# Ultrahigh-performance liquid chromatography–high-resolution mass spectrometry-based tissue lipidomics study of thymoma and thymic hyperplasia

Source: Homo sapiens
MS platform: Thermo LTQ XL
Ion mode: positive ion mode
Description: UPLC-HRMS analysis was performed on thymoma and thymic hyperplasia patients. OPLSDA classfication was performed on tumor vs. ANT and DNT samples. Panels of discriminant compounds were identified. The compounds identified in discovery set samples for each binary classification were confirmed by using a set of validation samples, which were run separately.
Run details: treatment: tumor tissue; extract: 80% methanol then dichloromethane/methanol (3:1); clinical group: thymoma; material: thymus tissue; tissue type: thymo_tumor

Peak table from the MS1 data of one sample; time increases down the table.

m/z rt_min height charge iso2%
527.155 0.55 1.6e4 - -
204.128 0.55 1.4e4 - -
189.179 0.55 1.4e4 - -
196.789 0.55 1.3e4 - -
388.233 0.55 1.2e4 - -
215.125 0.57 1.0e5 - -
123.055 0.57 9.1e4 - -
300.883 0.57 7.8e4 - -
173.078 0.57 6.2e4 - -
105.103 0.57 6.0e4 - -
321.130 0.57 5.7e4 - -
127.122 0.57 5.1e4 - -
112.895 0.57 4.8e4 - -
191.040 0.57 4.7e4 - -
185.959 0.57 4.4e4 - -
462.859 0.57 4.3e4 - -
176.936 0.57 4.1e4 - -
150.058 0.57 3.7e4 - -
155.079 0.57 3.1e4 - -
222.196 0.57 3.0e4 - -
394.872 0.57 2.7e4 - -
148.935 0.57 2.6e4 - -
303.177 0.57 2.1e4 - -
163.977 0.57 2.1e4 - -
514.878 0.57 1.8e4 - -
511.247 0.57 1.8e4 - -
129.102 0.57 1.7e4 - -
349.980 0.57 1.4e4 - -
256.175 0.57 1.2e4 - -
190.749 0.57 1.1e4 - -
139.050 0.58 9.2e4 - -
334.294 0.58 8.6e4 - -
232.896 0.58 7.3e4 - -
277.104 0.58 6.6e4 - -
143.048 0.58 6.3e4 - -
105.041 0.58 5.4e4 - -
331.208 0.58 4.1e4 - -
558.264 0.58 4.0e4 - -
150.058 0.58 3.4e4 - -
198.746 0.58 2.3e4 - -
